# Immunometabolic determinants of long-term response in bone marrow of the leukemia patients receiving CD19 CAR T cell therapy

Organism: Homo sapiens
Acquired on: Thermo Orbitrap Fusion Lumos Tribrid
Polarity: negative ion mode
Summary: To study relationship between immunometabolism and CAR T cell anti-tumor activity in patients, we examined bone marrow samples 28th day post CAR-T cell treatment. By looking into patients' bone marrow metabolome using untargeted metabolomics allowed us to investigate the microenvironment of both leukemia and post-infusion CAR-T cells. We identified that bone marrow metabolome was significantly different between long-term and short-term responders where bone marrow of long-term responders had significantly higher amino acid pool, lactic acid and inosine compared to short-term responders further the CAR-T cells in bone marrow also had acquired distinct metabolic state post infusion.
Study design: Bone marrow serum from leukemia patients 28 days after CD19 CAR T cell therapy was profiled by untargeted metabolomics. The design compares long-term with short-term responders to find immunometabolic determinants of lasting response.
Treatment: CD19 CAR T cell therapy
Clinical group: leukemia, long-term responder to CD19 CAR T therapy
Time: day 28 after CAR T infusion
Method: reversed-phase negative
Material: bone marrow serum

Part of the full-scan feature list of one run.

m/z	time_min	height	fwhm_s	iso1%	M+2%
357.7821	13.84	2.6e5	5	-	-
200.8512	13.84	2.5e5	13	-	-
396.7172	13.84	2.4e5	4	37	54
184.9160	13.84	2.4e5	18	-	-
384.7662	13.84	2.2e5	6	-	-
455.6890	13.84	2.0e5	5	37	-
318.8170	13.84	2.0e5	9	-	-
283.7814	13.84	1.9e5	6	-	-
224.8613	13.85	1.2e6	13	-	-
361.7765	13.85	6.1e5	5	24	-
259.8559	13.85	4.9e5	16	-	-
101.9338	13.85	4.8e5	18	-	-
324.7867	13.85	4.3e5	5	30	-
450.7093	13.85	2.8e5	6	30	-
113.9263	13.85	2.6e5	20	-	-
173.8713	13.86	4.1e5	17	-	-
355.7635	13.86	2.2e5	6	-	-
225.8614	13.86	2.1e5	16	-	-
378.7786	13.87	6.4e5	22	13	-
329.8386	13.87	5.0e5	22	17	-
311.8336	13.87	4.4e5	21	-	-
212.9108	13.87	4.2e5	11	-	-
156.9965	13.91	4.2e5	6	-	-
446.7663	13.91	2.1e5	17	22	-
173.9262	13.92	1.2e6	21	-	-
114.9517	13.93	4.1e5	6	-	-
130.9365	13.93	2.0e5	18	-	-
307.8562	13.95	1.0e6	30	-	-
213.9186	13.95	2.4e5	11	-	-
350.8584	13.97	2.4e5	25	-	-
469.7815	13.97	1.9e5	19	-	-
163.9415	13.98	2.2e5	45	-	-
180.9735	14.00	1.3e6	62	4	-
239.9031	14.00	1.3e6	62	-	-
227.8945	14.00	5.4e5	47	-	-
285.9086	14.00	4.1e5	62	-	-
498.7842	14.00	2.7e5	20	19	38
114.9517	14.01	5.5e5	5	-	-
154.9743	14.01	5.5e5	50	-	-
356.8306	14.01	3.1e5	27	-	-
135.9021	14.02	5.1e5	49	-	-
365.8845	14.03	2.6e5	49	-	-
206.9727	14.04	1.0e6	62	-	-
420.8415	14.06	4.7e5	31	-	-
375.8435	14.06	2.0e5	31	-	-
344.8668	14.12	3.4e5	62	-	-
197.9026	14.12	2.6e5	50	-	-
158.9786	14.13	3.2e5	62	-	-
215.8685	14.15	1.2e6	60	-	-
315.8641	14.15	8.9e5	60	10	-
217.8656	14.15	7.2e5	60	-	-
125.8732	14.15	4.8e5	61	-	-
414.0858	14.15	3.5e5	40	19	60
127.8703	14.15	2.7e5	61	-	-
424.1146	14.15	2.5e5	36	23	37
229.8743	14.27	3.6e5	61	-	-
383.8515	14.27	3.0e5	59	-	-
178.9779	14.28	7.1e5	61	-	-
115.9208	14.31	7.5e5	9	-	-
115.9208	14.46	5.1e5	2	-	-
230.9560	14.48	2.1e5	61	-	-
200.9332	14.50	6.6e5	59	-	-
115.9208	14.50	4.6e5	12	-	-
144.9425	14.50	3.5e5	61	-	-
219.8455	14.63	2.9e5	47	-	-
116.9472	14.63	2.8e5	54	-	-
145.9309	14.64	1.3e6	18	2	-
114.9517	14.64	8.9e5	53	-	-
142.9466	14.64	5.4e5	59	-	-
256.9552	14.75	3.0e5	55	-	-
248.9189	14.82	6.2e5	49	-	-
199.9363	14.82	5.9e5	59	-	-
154.9466	14.82	3.3e5	59	-	-
221.8426	14.82	1.9e5	47	-	-
171.9412	14.85	2.7e5	58	11	-
196.9412	14.85	9.7e5	59	-	-
197.9403	14.85	8.9e5	60	-	-
202.9133	14.85	4.1e5	52	-	-
188.9077	14.85	4.0e5	49	-	-
162.8392	14.85	2.7e5	27	-	-
257.8193	14.85	2.2e5	27	-	-
255.8223	14.85	2.1e5	27	-	-
328.8946	14.86	2.2e5	53	-	-
352.8746	14.86	2.0e5	49	19	-
278.8741	14.87	3.4e5	45	20	-
160.8422	14.87	2.9e5	27	-	-
334.9115	14.87	2.3e5	45	-	-
151.0708	14.91	6.0e5	106	-	-
121.0444	14.91	3.4e5	106	-	-
152.1169	14.91	2.4e5	110	-	-
